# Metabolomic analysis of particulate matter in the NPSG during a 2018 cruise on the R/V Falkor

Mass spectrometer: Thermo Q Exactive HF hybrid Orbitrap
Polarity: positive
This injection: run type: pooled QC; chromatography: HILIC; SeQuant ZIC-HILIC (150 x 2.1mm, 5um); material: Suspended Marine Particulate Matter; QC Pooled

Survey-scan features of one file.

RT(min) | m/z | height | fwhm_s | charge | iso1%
0.18 | 105.954 | 4.5e4 | 12 | - | -
0.19 | 149.133 | 3.8e4 | 11 | - | -
0.21 | 141.055 | 4.8e4 | 9 | - | -
0.21 | 259.118 | 3.9e4 | 15 | - | -
0.22 | 187.004 | 2.2e5 | 9 | - | -
0.22 | 164.093 | 1.8e5 | 4 | - | -
0.22 | 126.078 | 1.2e5 | 33 | - | -
0.22 | 189.002 | 9.2e4 | 26 | - | -
0.22 | 229.108 | 4.5e4 | 9 | - | -
0.22 | 101.080 | 3.9e4 | 8 | - | -
0.24 | 94.066 | 1.8e5 | 21 | - | -
0.24 | 185.154 | 4.2e4 | 12 | - | -
0.25 | 105.074 | 4.9e4 | 4 | - | -
0.25 | 175.112 | 4.9e4 | 20 | - | -
0.25 | 340.348 | 4.4e4 | 12 | - | -
0.25 | 90.056 | 4.1e4 | 13 | - | -
0.25 | 352.233 | 3.6e4 | 6 | - | -
0.27 | 297.132 | 3.9e4 | 9 | - | -
0.29 | 340.197 | 4.0e4 | 7 | - | -
0.30 | 136.076 | 9.3e4 | 46 | - | -
0.30 | 223.133 | 6.7e4 | 13 | - | -
0.30 | 177.091 | 4.8e4 | 11 | - | -
0.30 | 225.149 | 4.6e4 | 18 | - | -
0.30 | 167.154 | 4.3e4 | 20 | - | -
0.32 | 70.066 | 2.1e5 | 26 | - | -
0.32 | 210.135 | 1.9e5 | 11 | - | -
0.32 | 158.093 | 1.8e5 | 9 | - | -
0.32 | 185.104 | 1.7e5 | 7 | - | -
0.32 | 100.087 | 1.4e5 | 10 | - | -
0.32 | 130.061 | 1.2e5 | 9 | - | -
0.32 | 143.093 | 1.2e5 | 9 | - | -
0.32 | 210.099 | 9.6e4 | 9 | - | -
0.32 | 160.108 | 9.1e4 | 7 | - | -
0.32 | 71.061 | 6.5e4 | 7 | - | -
0.32 | 72.045 | 5.0e4 | 11 | - | -
0.33 | 141.077 | 2.3e5 | 5 | - | -
0.33 | 195.124 | 2.2e5 | 6 | - | -
0.33 | 193.109 | 2.2e5 | 7 | - | -
0.33 | 208.119 | 2.1e5 | 8 | - | -
0.33 | 194.104 | 2.0e5 | 5 | - | -
